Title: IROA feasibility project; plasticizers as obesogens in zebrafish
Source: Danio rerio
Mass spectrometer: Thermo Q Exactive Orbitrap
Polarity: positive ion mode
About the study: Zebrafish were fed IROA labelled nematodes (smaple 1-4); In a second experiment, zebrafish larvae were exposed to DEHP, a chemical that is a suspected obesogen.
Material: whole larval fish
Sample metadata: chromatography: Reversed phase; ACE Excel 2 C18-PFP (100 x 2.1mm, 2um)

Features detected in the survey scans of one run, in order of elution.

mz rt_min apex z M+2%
271.190 11.19 5.1e4 - -
369.189 11.20 9.5e4 1 -
102.061 11.21 8.2e4 - -
301.200 11.21 4.1e4 - -
73.532 11.21 6.2e4 - -
90.550 11.21 4.9e4 - -
82.022 11.22 1.4e5 - -
89.507 11.22 1.2e5 - -
102.064 11.22 4.7e4 - -
102.007 11.22 8.1e4 - -
155.106 11.23 1.3e5 1 -
183.138 11.23 3.9e4 - -
216.231 11.23 3.9e4 - -
89.507 11.24 1.3e5 - -
90.507 11.25 6.7e4 - -
82.022 11.25 1.4e5 - -
83.517 11.26 5.8e4 - -
89.507 11.27 1.2e5 - -
215.163 11.27 3.1e5 1 -
237.145 11.27 2.9e5 1 -
197.153 11.27 1.5e5 1 -
168.085 11.28 6.9e4 - -
195.174 11.29 4.2e4 - -
82.022 11.29 1.5e5 - -
244.226 11.29 4.0e4 - -
178.035 11.30 8.8e4 - -
312.142 11.30 4.9e4 1 -
149.521 11.30 4.8e4 - -
201.112 11.30 5.4e4 - -
111.522 11.31 6.8e4 - -
82.022 11.31 1.5e5 - -
102.061 11.31 8.0e4 - -
83.517 11.31 5.9e4 - -
73.532 11.31 5.6e4 - -
89.507 11.33 1.3e5 - -
307.150 11.33 4.2e4 - -
90.507 11.34 5.2e4 - -
268.187 11.35 6.2e4 - -
83.517 11.36 4.9e4 - -
223.096 11.36 4.0e4 - -
169.122 11.36 7.3e4 - -
99.014 11.36 4.5e4 - -
266.151 11.36 7.6e4 - -
281.172 11.36 6.5e4 1 -
90.507 11.37 5.7e4 - -
356.279 11.37 5.5e4 - -
166.097 11.38 2.1e5 - -
102.007 11.38 7.9e4 - -
83.517 11.38 5.6e4 - -
90.507 11.39 6.0e4 - -
205.179 11.40 8.4e4 - -
215.163 11.40 6.8e4 - -
331.248 11.40 6.3e4 1 -
369.189 11.40 5.9e4 - -
163.093 11.40 4.0e4 - -
273.253 11.40 6.8e4 - -
353.230 11.41 5.0e4 - -
225.195 11.41 2.8e5 1 -
73.532 11.41 4.9e4 - -
83.081 11.41 3.8e4 - -
878.309 11.42 5.7e4 - -
350.091 11.42 5.5e4 - -
166.545 11.42 4.4e4 - -
245.059 11.42 4.3e4 - -
363.121 11.42 4.1e4 - -
164.562 11.42 3.9e4 - -
149.023 11.42 3.2e5 1 -
223.096 11.42 2.3e5 1 -
834.347 11.42 1.2e5 1 -
89.507 11.42 1.2e5 - -
181.122 11.42 9.9e4 - -
165.863 11.42 9.3e4 - -
884.331 11.42 8.3e4 1 -
389.645 11.42 8.1e4 2 -
167.537 11.42 7.5e4 - -
104.062 11.42 7.2e4 - -
553.249 11.42 6.2e4 - -
417.678 11.42 5.9e4 - -
304.094 11.42 5.3e4 - -
135.558 11.42 5.3e4 - -
307.059 11.42 4.3e4 - -
121.065 11.42 4.1e4 - -
297.181 11.42 3.9e4 - -
152.552 11.43 2.5e5 2 -
185.060 11.43 2.4e5 2 -
597.215 11.43 2.4e5 1 -
141.044 11.43 1.6e5 - -
569.218 11.43 1.6e5 1 -
345.112 11.43 1.5e5 1 -
257.081 11.43 1.2e5 2 -
361.613 11.43 1.2e5 2 -
249.563 11.43 1.1e5 - -
124.515 11.43 9.4e4 - -
186.054 11.43 9.1e4 - -
330.076 11.43 8.4e4 - -
386.138 11.43 8.1e4 - -
147.025 11.43 7.1e4 - -
98.096 11.43 6.4e4 - -
205.573 11.43 6.2e4 - -
166.312 11.43 6.2e4 - -
862.346 11.43 6.0e4 - -
879.309 11.43 5.5e4 - -
227.567 11.43 4.8e4 - -
137.039 11.43 4.0e4 - -
591.200 11.43 4.0e4 - -
469.164 11.43 3.9e4 - -
107.049 11.43 2.0e5 - -
190.086 11.43 2.0e5 - -
144.563 11.43 2.0e5 - -
123.033 11.43 1.9e5 - -
289.049 11.43 1.9e5 - -
192.065 11.43 1.8e5 - -
77.038 11.43 1.8e5 - -
232.058 11.43 1.8e5 - -
91.054 11.43 1.7e5 - -
333.583 11.43 1.5e5 2 -
151.533 11.43 1.0e5 - -
856.325 11.43 7.8e4 1 -
121.078 11.43 6.6e4 - -
369.111 11.43 5.9e4 - -
132.540 11.43 5.8e4 - -
413.101 11.43 5.6e4 - -
160.539 11.43 4.7e4 - -
144.048 11.43 1.6e5 - -
133.520 11.43 1.2e5 - -
148.076 11.43 1.2e5 - -
142.525 11.43 1.1e5 - -
79.054 11.43 8.6e4 - -
156.070 11.43 7.7e4 - -
311.195 11.43 7.3e4 - -
74.023 11.43 4.8e4 - -
361.083 11.43 3.8e4 - -
118.065 11.44 1.8e5 1 -
156.030 11.44 5.7e4 - -
873.354 11.44 4.3e4 - -
614.245 11.44 2.7e5 1 -
636.222 11.44 5.8e4 - -
409.151 11.44 5.3e4 - -
437.184 11.44 5.2e4 - -
153.127 11.44 4.8e4 - -
115.112 11.44 4.0e4 - -
248.555 11.44 1.7e5 - -
171.138 11.44 9.4e4 - -
608.225 11.44 5.7e4 - -
592.261 11.44 5.7e4 - -
299.185 11.44 5.6e4 - -
276.586 11.44 4.7e4 - -
133.076 11.44 4.2e4 - -
132.475 11.44 4.2e4 - -
226.559 11.45 2.2e5 2 -
317.195 11.45 1.1e5 - -
271.068 11.45 1.0e5 - -
108.536 11.45 7.9e4 - -
204.565 11.45 7.2e4 - -
90.507 11.45 5.2e4 - -
334.221 11.45 4.2e4 - -
88.023 11.45 2.3e5 - -
653.257 11.45 1.8e5 1 -
343.106 11.45 1.6e5 - -
339.176 11.45 1.1e5 - -
261.159 11.45 5.0e4 - -
172.057 11.45 4.7e4 - -
675.237 11.45 4.4e4 - -
631.275 11.45 2.6e5 1 -
113.036 11.45 1.1e5 - -
147.068 11.45 1.1e5 - -
203.081 11.45 1.0e5 - -
74.024 11.45 7.2e4 - -
84.057 11.45 6.8e4 - -
170.059 11.45 6.7e4 - -
609.292 11.45 6.7e4 1 -
311.182 11.45 3.9e4 - -
187.087 11.46 2.0e5 - -
117.057 11.46 1.4e5 1 -
144.081 11.46 1.0e5 - -
304.140 11.46 8.6e4 - -
150.525 11.46 7.5e4 - -
163.544 11.46 5.3e4 - -
261.087 11.46 4.6e4 - -
99.013 11.46 4.0e4 - -
132.080 11.46 2.4e5 1 -
268.060 11.46 1.8e5 2 -
246.065 11.46 1.6e5 2 -
171.038 11.46 8.3e4 2 -
224.070 11.46 6.9e4 - -
143.072 11.46 6.3e4 - -
73.532 11.46 5.4e4 - -
115.054 11.46 4.8e4 - -
100.529 11.46 4.5e4 - -
476.195 11.46 4.0e4 2 -
336.192 11.46 2.6e5 1 -
328.060 11.46 2.1e5 1 -
384.123 11.46 1.2e5 1 -
647.240 11.46 5.9e4 1 -
84.058 11.46 5.6e4 - -
143.041 11.46 5.3e4 - -
389.102 11.46 5.3e4 - -
103.050 11.46 4.8e4 - -
111.541 11.47 3.1e5 - -
142.539 11.47 2.3e5 - -
